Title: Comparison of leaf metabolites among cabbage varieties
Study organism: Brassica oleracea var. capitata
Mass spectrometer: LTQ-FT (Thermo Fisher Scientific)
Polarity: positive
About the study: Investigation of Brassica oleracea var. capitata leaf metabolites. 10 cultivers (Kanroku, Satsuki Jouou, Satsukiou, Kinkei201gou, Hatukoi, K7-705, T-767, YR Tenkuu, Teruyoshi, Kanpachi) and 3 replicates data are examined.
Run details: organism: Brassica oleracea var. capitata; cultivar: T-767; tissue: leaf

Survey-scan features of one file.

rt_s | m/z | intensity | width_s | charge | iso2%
2375 | 223.621 | 1.3e4 | 38 | - | -
2375 | 561.818 | 8.5e3 | 21 | - | -
2375 | 195.087 | 8.1e3 | 11 | - | -
2375 | 469.339 | 7.7e3 | 44 | - | -
2376 | 1495.715 | 1.9e4 | 231 | - | -
2376 | 380.040 | 1.6e4 | 34 | - | -
2376 | 726.376 | 1.5e4 | 18 | - | -
2376 | 1118.764 | 1.1e4 | 179 | - | -
2378 | 551.351 | 3.7e4 | 18 | - | -
2378 | 495.114 | 1.6e4 | 45 | - | -
2380 | 223.623 | 1.4e4 | 20 | - | -
2380 | 727.328 | 1.2e4 | 18 | - | -
2383 | 778.522 | 3.5e4 | 20 | - | -
2383 | 376.021 | 9.7e3 | 24 | - | -
2383 | 143.118 | 9.1e3 | 12 | - | -
2383 | 609.234 | 9.0e3 | 70 | - | -
2385 | 540.622 | 1.1e4 | 12 | - | -
2385 | 1118.793 | 5.1e3 | 27 | - | -
2387 | 609.314 | 7.4e3 | 29 | - | -
2389 | 288.253 | 1.1e4 | 7 | - | -
2389 | 610.211 | 8.4e3 | 11 | - | -
2389 | 611.265 | 7.5e3 | 33 | - | -
2391 | 327.271 | 1.6e4 | 25 | - | -
2391 | 389.111 | 1.4e4 | 82 | - | -
2391 | 480.157 | 1.2e4 | 12 | - | -
2391 | 1101.765 | 6.5e3 | 18 | - | -
2393 | 309.997 | 2.2e4 | 81 | - | -
2393 | 641.270 | 1.6e4 | 11 | - | -
2395 | 249.206 | 1.9e4 | 16 | - | -
2395 | 541.615 | 1.4e4 | 14 | - | -
2395 | 223.628 | 9.5e3 | 12 | - | -
2395 | 779.563 | 7.6e3 | 14 | - | -
2396 | 381.035 | 3.9e4 | 40 | - | -
2396 | 520.322 | 2.2e4 | 12 | 1 | -
2396 | 308.000 | 2.1e4 | 23 | - | -
2396 | 810.453 | 8.9e3 | 49 | - | -
2396 | 235.164 | 4.5e3 | 16 | - | -
2398 | 253.086 | 2.8e4 | 16 | - | -
2398 | 612.208 | 1.5e4 | 39 | - | -
2398 | 1124.722 | 1.4e4 | 61 | - | -
2398 | 612.289 | 1.0e4 | 31 | - | -
2398 | 359.261 | 7.7e3 | 25 | - | -
2400 | 1104.703 | 1.3e4 | 29 | - | -
2402 | 551.853 | 2.6e4 | 79 | - | -
2402 | 1119.650 | 1.6e4 | 47 | - | -
2402 | 338.341 | 1.4e4 | 14 | - | -
2403 | 315.093 | 1.3e4 | 29 | - | -
2403 | 376.287 | 1.1e4 | 62 | - | -
2403 | 608.267 | 7.7e3 | 18 | - | -
2405 | 541.281 | 3.6e4 | 110 | - | -
2405 | 249.206 | 2.2e4 | 27 | - | -
2405 | 309.997 | 2.2e4 | 18 | - | -
2407 | 253.086 | 3.1e4 | 24 | - | -
2407 | 726.376 | 1.3e4 | 18 | - | -
2407 | 1120.652 | 8.9e3 | 22 | - | -
2409 | 381.035 | 3.0e4 | 13 | - | -
2409 | 327.271 | 1.4e4 | 11 | - | -
2411 | 727.348 | 7.4e3 | 22 | - | -
2413 | 376.305 | 2.0e4 | 8 | - | -
2413 | 551.330 | 8.0e3 | 40 | - | -
2415 | 778.499 | 3.7e4 | 199 | - | -
2415 | 341.250 | 1.3e4 | 51 | - | -
2415 | 1125.621 | 9.4e3 | 13 | - | -
2415 | 469.339 | 8.2e3 | 24 | - | -
2416 | 552.355 | 1.1e4 | 24 | - | -
2416 | 495.113 | 8.6e3 | 24 | - | -
2420 | 309.997 | 2.3e4 | 26 | - | -
2420 | 327.271 | 1.6e4 | 26 | - | -
2422 | 381.035 | 3.7e4 | 22 | - | -
2422 | 308.000 | 2.6e4 | 35 | - | -
2422 | 779.503 | 1.9e4 | 166 | - | -
2425 | 382.029 | 2.3e4 | 20 | - | -
2425 | 315.093 | 1.6e4 | 19 | - | -
2427 | 266.232 | 4.0e4 | 10 | - | -
2427 | 433.240 | 3.9e4 | 7 | - | -
2427 | 1123.749 | 1.3e4 | 77 | 1 | -
2427 | 223.625 | 1.1e4 | 14 | - | -
2427 | 143.118 | 8.1e3 | 12 | - | -
2427 | 778.574 | 8.0e3 | 46 | - | -
2429 | 332.279 | 9.6e3 | 9 | - | -
2431 | 376.305 | 3.4e4 | 10 | - | -
2431 | 610.272 | 1.6e4 | 8 | - | -
2432 | 446.253 | 4.0e4 | 13 | - | -
2432 | 415.217 | 3.2e4 | 10 | - | -
2432 | 867.371 | 3.1e4 | 10 | 1 | -
2432 | 437.193 | 1.9e4 | 8 | - | -
2432 | 532.271 | 1.6e4 | 15 | - | -
2432 | 790.226 | 1.4e4 | 11 | - | -
2432 | 1118.763 | 8.8e3 | 37 | - | -
2434 | 266.232 | 4.2e4 | 15 | - | -
2434 | 338.341 | 2.7e4 | 22 | - | -
2434 | 299.149 | 2.7e4 | 8 | - | -
2434 | 1017.516 | 2.4e4 | 13 | 2 | -
2434 | 794.236 | 2.3e4 | 10 | - | -
2434 | 531.274 | 2.1e4 | 6 | 1 | -
2434 | 1192.742 | 1.9e4 | 10 | 1 | -
2434 | 846.397 | 1.9e4 | 11 | 1 | -
2434 | 790.202 | 1.8e4 | 15 | 1 | 101
2434 | 516.295 | 1.6e4 | 8 | - | -
2434 | 389.111 | 1.6e4 | 22 | - | -
2434 | 216.116 | 1.4e4 | 6 | - | -
2434 | 453.167 | 1.3e4 | 11 | - | -
2434 | 223.622 | 9.8e3 | 19 | - | -
2435 | 432.243 | 4.0e4 | 11 | - | -
2435 | 460.269 | 2.4e4 | 10 | - | -
2435 | 432.248 | 1.6e4 | 13 | - | -
2435 | 1023.416 | 1.2e4 | 11 | - | -
2435 | 378.018 | 7.2e3 | 48 | - | -
2437 | 551.351 | 4.0e4 | 44 | - | -
2437 | 780.545 | 3.2e4 | 166 | - | -
2439 | 532.348 | 1.2e4 | 7 | - | -
2439 | 143.118 | 9.5e3 | 15 | - | -
2439 | 811.877 | 8.7e3 | 41 | - | -
2439 | 780.507 | 5.7e3 | 20 | - | -
2440 | 540.604 | 1.5e4 | 17 | - | -
2440 | 339.345 | 1.2e4 | 33 | - | -
2442 | 382.029 | 2.8e4 | 17 | - | -
2444 | 223.624 | 1.2e4 | 17 | - | -
2446 | 253.086 | 2.3e4 | 12 | - | -
2446 | 449.266 | 2.1e4 | 21 | - | -
2446 | 315.093 | 1.6e4 | 15 | - | -
2446 | 551.330 | 7.2e3 | 16 | - | -
2447 | 1101.765 | 8.2e3 | 25 | - | -
2447 | 611.262 | 7.1e3 | 16 | - | -
2449 | 266.232 | 4.1e4 | 14 | - | -
2449 | 338.341 | 2.9e4 | 16 | - | -
2449 | 610.273 | 1.7e4 | 31 | - | -
2451 | 541.616 | 1.1e4 | 24 | - | -
2454 | 223.625 | 9.2e3 | 28 | - | -
2456 | 469.348 | 7.9e3 | 11 | - | -
2456 | 778.472 | 6.7e3 | 19 | - | -
2458 | 389.111 | 1.9e4 | 23 | - | -
2458 | 391.283 | 9.7e3 | 21 | - | -
2460 | 327.271 | 1.5e4 | 19 | - | -
2460 | 1124.722 | 1.3e4 | 42 | - | -
2461 | 379.043 | 1.0e4 | 12 | - | -
2461 | 540.957 | 8.3e3 | 35 | - | -
2463 | 1119.766 | 6.5e3 | 14 | - | -
2465 | 249.206 | 2.2e4 | 37 | - | -
2465 | 224.185 | 9.2e3 | 21 | - | -
2467 | 308.000 | 2.4e4 | 16 | - | -
2472 | 358.368 | 2.4e4 | 12 | - | -
2473 | 253.086 | 2.1e4 | 10 | - | -
2473 | 258.206 | 1.4e4 | 7 | - | -
2473 | 811.903 | 1.3e4 | 56 | - | -
2473 | 378.018 | 8.7e3 | 21 | - | -
2475 | 599.408 | 9.8e3 | 7 | - | -
2475 | 376.021 | 8.6e3 | 59 | - | -
2475 | 778.574 | 6.3e3 | 8 | - | -
2477 | 308.000 | 2.4e4 | 7 | - | -
2477 | 778.558 | 1.5e4 | 139 | - | -
2477 | 223.629 | 1.0e4 | 26 | - | -
2479 | 454.279 | 3.5e4 | 12 | 1 | -
2479 | 327.271 | 1.8e4 | 40 | - | -
2479 | 545.943 | 1.1e4 | 14 | - | -
2479 | 223.627 | 1.1e4 | 68 | - | -
2479 | 376.021 | 7.0e3 | 95 | - | -
2479 | 376.052 | 5.0e3 | 13 | - | -
2480 | 266.232 | 3.7e4 | 37 | - | -
2480 | 1102.622 | 9.9e3 | 66 | - | -
2480 | 811.876 | 7.1e3 | 20 | - | -
2482 | 235.173 | 9.8e3 | 350 | - | -
2484 | 610.273 | 2.3e4 | 32 | - | -
2484 | 552.354 | 1.2e4 | 26 | - | -
2484 | 540.927 | 1.0e4 | 14 | - | -
2484 | 469.339 | 8.9e3 | 42 | - | -
2485 | 249.206 | 2.2e4 | 12 | - | -
2485 | 1104.705 | 1.3e4 | 32 | - | -
2485 | 469.348 | 1.1e4 | 26 | - | -
2485 | 311.995 | 8.4e3 | 17 | - | -
2487 | 389.111 | 1.7e4 | 27 | - | -
2487 | 345.282 | 1.3e4 | 35 | - | -
2489 | 541.615 | 1.5e4 | 28 | - | -
2489 | 1034.588 | 1.4e4 | 11 | - | -
2489 | 610.305 | 1.1e4 | 409 | - | -
2489 | 727.329 | 9.6e3 | 75 | - | -
2489 | 540.621 | 9.2e3 | 19 | - | -
2492 | 309.997 | 2.2e4 | 51 | - | -
2492 | 1124.722 | 1.8e4 | 15 | - | -
2492 | 143.117 | 8.1e3 | 23 | - | -
2494 | 308.000 | 2.5e4 | 34 | - | -
2494 | 1125.607 | 1.0e4 | 9 | - | -
2494 | 609.237 | 8.7e3 | 13 | - | -
2496 | 779.527 | 1.7e4 | 21 | - | -
2496 | 742.436 | 8.1e3 | 9 | - | -
2500 | 266.232 | 3.5e4 | 16 | - | -
2500 | 379.047 | 5.5e3 | 16 | - | -
2502 | 339.345 | 2.0e4 | 23 | - | -
2505 | 540.593 | 1.5e4 | 110 | - | -
2505 | 555.174 | 1.1e4 | 23 | - | -
2505 | 561.819 | 9.1e3 | 27 | - | -
2505 | 609.315 | 8.2e3 | 11 | - | -
2507 | 1125.614 | 8.7e3 | 36 | - | -
2507 | 307.994 | 6.3e3 | 17 | - | -
2509 | 341.250 | 1.4e4 | 62 | - | -
2509 | 811.876 | 1.1e4 | 15 | - | -
2509 | 726.390 | 8.6e3 | 79 | - | -
2509 | 610.210 | 7.4e3 | 15 | - | -
2509 | 375.979 | 5.2e3 | 10 | - | -
2510 | 496.333 | 2.5e4 | 9 | - | -
2510 | 541.613 | 1.3e4 | 8 | - | -
2512 | 726.376 | 1.6e4 | 40 | - | -
2512 | 718.582 | 1.2e4 | 37 | - | -
2512 | 338.334 | 9.0e3 | 91 | - | -
2512 | 540.957 | 7.6e3 | 21 | - | -
2512 | 381.026 | 6.4e3 | 29 | - | -
2514 | 381.035 | 4.0e4 | 21 | - | -
2514 | 266.232 | 3.8e4 | 17 | - | -
2514 | 810.453 | 1.0e4 | 113 | - | -
2514 | 198.185 | 6.5e3 | 15 | - | -
2515 | 382.029 | 2.9e4 | 56 | - | -
2515 | 308.000 | 2.7e4 | 28 | - | -
2515 | 609.237 | 1.9e4 | 7 | - | -
2515 | 810.436 | 1.8e4 | 80 | 2 | -
2515 | 378.018 | 1.8e4 | 5 | - | -
2515 | 1118.764 | 1.3e4 | 16 | - | -
2515 | 1124.753 | 9.9e3 | 68 | - | -
2517 | 583.414 | 1.9e4 | 26 | - | -
2517 | 818.413 | 1.8e4 | 26 | 2 | -
2517 | 315.093 | 1.5e4 | 10 | - | -
2517 | 609.315 | 6.2e3 | 12 | - | -
2519 | 818.396 | 7.9e3 | 16 | - | -
2521 | 338.345 | 5.8e3 | 14 | - | -
2522 | 469.339 | 9.9e3 | 68 | - | -
2524 | 811.401 | 2.9e4 | 54 | - | -
2524 | 463.130 | 2.5e4 | 125 | - | -
2524 | 359.741 | 1.2e4 | 10 | - | -
2524 | 1102.623 | 1.1e4 | 105 | - | -
2526 | 610.273 | 1.6e4 | 14 | - | -
2526 | 612.208 | 1.4e4 | 22 | - | -
2526 | 561.818 | 1.0e4 | 26 | - | -
2528 | 1132.738 | 2.1e4 | 84 | - | -
2528 | 249.206 | 1.6e4 | 10 | - | -
2528 | 224.186 | 1.0e4 | 95 | - | -
2528 | 555.174 | 9.8e3 | 12 | - | -
2528 | 1120.654 | 6.5e3 | 21 | - | -
2529 | 381.035 | 3.4e4 | 7 | 1 | -
2531 | 378.048 | 5.6e3 | 21 | - | -
2533 | 309.997 | 2.1e4 | 26 | - | -
2533 | 541.615 | 1.5e4 | 17 | - | -
2533 | 315.093 | 1.2e4 | 14 | - | -
2535 | 726.345 | 1.9e4 | 31 | - | -
2535 | 779.525 | 1.4e4 | 9 | - | -
2535 | 339.345 | 1.2e4 | 24 | - | -
2535 | 376.288 | 5.9e3 | 12 | - | -
2536 | 1103.702 | 4.1e4 | 1303 | - | -
2536 | 253.086 | 1.6e4 | 19 | - | -
2536 | 811.900 | 1.5e4 | 23 | - | -
2536 | 377.047 | 1.0e4 | 24 | - | -
2538 | 249.206 | 1.9e4 | 26 | - | -
2538 | 718.583 | 1.2e4 | 30 | - | -
2540 | 327.271 | 2.0e4 | 12 | - | -
2542 | 522.355 | 2.8e4 | 14 | - | -
2542 | 1118.763 | 1.1e4 | 51 | - | -
2542 | 1125.726 | 9.7e3 | 24 | - | -
2543 | 480.293 | 1.0e4 | 14 | - | -
2543 | 540.621 | 7.2e3 | 16 | - | -
2545 | 266.232 | 3.7e4 | 10 | - | -
2545 | 235.036 | 2.3e4 | 12 | - | -
2545 | 811.877 | 9.2e3 | 37 | - | -
2545 | 811.441 | 7.9e3 | 23 | - | -
2547 | 726.376 | 1.3e4 | 21 | - | -
2548 | 381.035 | 3.8e4 | 19 | 1 | -
2550 | 380.039 | 1.6e4 | 23 | - | -
2552 | 537.149 | 1.2e4 | 26 | - | -
2556 | 327.271 | 2.0e4 | 9 | - | -
2556 | 480.156 | 1.7e4 | 26 | - | -
2556 | 1495.705 | 1.5e4 | 16 | - | -
2556 | 726.390 | 1.1e4 | 58 | - | -
2556 | 1101.634 | 9.8e3 | 10 | - | -
2557 | 266.232 | 3.6e4 | 10 | - | -
2557 | 382.029 | 3.0e4 | 35 | - | -
2559 | 1121.730 | 1.3e4 | 40 | - | -
2559 | 539.627 | 1.2e4 | 20 | - | -
2559 | 359.752 | 1.1e4 | 18 | - | -
2559 | 391.284 | 9.3e3 | 44 | - | -
2561 | 308.000 | 3.0e4 | 11 | - | -
2561 | 343.266 | 1.2e4 | 44 | - | -
2561 | 379.044 | 7.7e3 | 14 | - | -
2562 | 541.281 | 4.2e4 | 62 | - | -
2562 | 381.035 | 3.7e4 | 18 | - | -
2562 | 327.271 | 1.7e4 | 14 | - | -
2562 | 223.632 | 1.6e4 | 9 | - | -
2562 | 810.453 | 1.2e4 | 30 | - | -
2562 | 381.041 | 6.0e3 | 18 | - | -
2564 | 612.289 | 1.2e4 | 100 | - | -
2564 | 223.630 | 1.1e4 | 20 | - | -
2566 | 235.165 | 7.4e3 | 11 | - | -
2568 | 309.997 | 2.4e4 | 14 | - | -
2568 | 327.271 | 1.6e4 | 12 | - | -
2568 | 540.938 | 1.2e4 | 14 | - | -
2568 | 811.903 | 1.0e4 | 11 | - | -
2568 | 143.117 | 7.8e3 | 14 | - | -
2571 | 551.853 | 2.5e4 | 46 | - | -
2571 | 249.206 | 1.6e4 | 14 | - | -
2575 | 266.232 | 3.6e4 | 16 | - | -
2575 | 493.117 | 1.3e4 | 53 | - | -
2575 | 235.165 | 6.1e3 | 12 | - | -
2577 | 449.266 | 1.7e4 | 21 | - | -
2577 | 1125.724 | 7.9e3 | 19 | - | -
2579 | 468.308 | 1.6e4 | 9 | - | -
2579 | 1218.773 | 1.1e4 | 28 | - | -
2580 | 338.341 | 3.3e4 | 25 | - | -
2580 | 249.206 | 1.6e4 | 19 | - | -
2580 | 464.130 | 7.6e3 | 14 | - | -
2580 | 522.337 | 7.5e3 | 14 | - | -
2580 | 779.525 | 7.3e3 | 25 | - | -
2580 | 609.314 | 5.3e3 | 12 | - | -
2582 | 309.997 | 1.8e4 | 16 | - | -
2582 | 539.616 | 1.5e4 | 19 | - | -
2584 | 730.437 | 2.7e4 | 12 | - | -
2584 | 378.049 | 6.3e3 | 32 | - | -
2586 | 376.021 | 8.8e3 | 23 | - | -
2587 | 378.018 | 9.9e3 | 53 | - | -
2589 | 779.502 | 6.0e3 | 16 | - | -
2589 | 376.052 | 5.6e3 | 11 | - | -
2589 | 376.083 | 5.5e3 | 11 | - | -
2591 | 249.206 | 1.8e4 | 12 | - | -
2591 | 811.438 | 5.4e3 | 11 | - | -
2593 | 223.633 | 1.5e4 | 16 | - | -
2593 | 541.616 | 1.2e4 | 21 | - | -
2593 | 359.746 | 9.1e3 | 12 | - | -
2593 | 811.877 | 8.4e3 | 18 | - | -
2594 | 266.232 | 3.4e4 | 32 | - | -
2594 | 540.622 | 9.2e3 | 21 | - | -
2596 | 381.035 | 3.8e4 | 18 | - | -
2596 | 551.351 | 3.7e4 | 21 | - | -
2596 | 309.997 | 2.2e4 | 16 | - | -
2596 | 610.274 | 2.0e4 | 20 | - | -
2596 | 391.284 | 1.2e4 | 18 | - | -
2598 | 811.902 | 1.5e4 | 20 | - | -
2598 | 629.192 | 7.0e3 | 12 | - | -
2600 | 345.282 | 1.9e4 | 93 | - | -
2600 | 539.625 | 1.4e4 | 25 | - | -
2602 | 253.086 | 1.1e4 | 19 | - | -
2602 | 537.148 | 1.0e4 | 27 | - | -
2603 | 561.818 | 1.1e4 | 11 | - | -
2605 | 382.029 | 2.6e4 | 23 | - | -
2605 | 727.380 | 7.9e3 | 16 | - | -
2607 | 540.604 | 1.6e4 | 41 | - | -
2607 | 643.586 | 9.6e3 | 14 | - | -
2607 | 377.046 | 9.6e3 | 23 | - | -
2609 | 327.271 | 2.2e4 | 30 | - | -
2609 | 249.206 | 1.4e4 | 19 | - | -
2609 | 609.236 | 1.1e4 | 101 | - | -
2609 | 1101.763 | 1.0e4 | 53 | 1 | -
2609 | 610.209 | 6.6e3 | 27 | - | -
2610 | 359.753 | 1.2e4 | 21 | - | -
2610 | 381.026 | 5.9e3 | 18 | - | -
2610 | 235.199 | 5.5e3 | 12 | - | -
2612 | 308.000 | 2.8e4 | 57 | - | -
2612 | 377.032 | 1.9e4 | 266 | - | -
2612 | 629.194 | 1.1e4 | 20 | - | -
2612 | 1125.604 | 1.0e4 | 55 | - | -
2612 | 307.994 | 4.3e3 | 18 | - | -
2614 | 309.997 | 1.9e4 | 16 | - | -
2614 | 269.808 | 1.3e4 | 10 | - | -
2614 | 224.186 | 9.2e3 | 7 | - | -
2616 | 818.913 | 1.5e4 | 41 | - | -
2616 | 495.114 | 1.5e4 | 74 | - | -
2616 | 1121.731 | 1.5e4 | 46 | - | -
2616 | 1218.775 | 1.4e4 | 16 | - | -
2617 | 726.344 | 1.8e4 | 60 | - | -
2617 | 223.636 | 1.2e4 | 18 | - | -
2619 | 266.232 | 4.1e4 | 36 | - | -
2619 | 1123.716 | 3.2e4 | 172 | - | -
2619 | 621.270 | 2.8e4 | 65 | - | -
2619 | 338.341 | 2.2e4 | 16 | - | -
2619 | 541.614 | 1.5e4 | 13 | - | -
2621 | 249.206 | 1.8e4 | 30 | - | -
2623 | 1101.627 | 1.2e4 | 9 | - | -
2625 | 965.546 | 9.5e3 | 12 | - | -
2626 | 622.274 | 1.4e4 | 37 | - | -
2626 | 377.046 | 1.1e4 | 18 | - | -
2626 | 376.020 | 9.1e3 | 28 | - | -
2626 | 198.185 | 8.0e3 | 21 | - | -
2630 | 811.877 | 7.1e3 | 28 | - | -
2632 | 1120.657 | 9.8e3 | 25 | - | -
2632 | 811.441 | 7.4e3 | 23 | - | -
2632 | 640.285 | 7.1e3 | 12 | - | -
2632 | 611.264 | 6.9e3 | 18 | - | -
2633 | 308.000 | 3.1e4 | 21 | - | -
2633 | 345.282 | 1.5e4 | 39 | - | -
2635 | 463.130 | 2.6e4 | 44 | - | -
2635 | 269.809 | 1.5e4 | 14 | - | -
2635 | 1139.572 | 8.4e3 | 60 | - | -
2635 | 469.340 | 8.3e3 | 23 | - | -
2637 | 1140.581 | 1.1e4 | 19 | - | -
2639 | 308.000 | 2.6e4 | 7 | - | -
2639 | 1104.705 | 1.3e4 | 53 | - | -
2639 | 541.615 | 1.3e4 | 27 | - | -
2639 | 643.587 | 9.0e3 | 11 | - | -
2640 | 327.271 | 2.3e4 | 18 | - | -
2642 | 143.118 | 9.2e3 | 30 | - | -
2642 | 382.039 | 6.0e3 | 20 | - | -
2644 | 266.232 | 3.5e4 | 21 | - | -
2644 | 309.997 | 2.3e4 | 28 | - | -
2646 | 389.111 | 1.5e4 | 23 | - | -
2647 | 327.271 | 2.1e4 | 14 | - | -
2647 | 338.341 | 1.3e4 | 44 | - | -
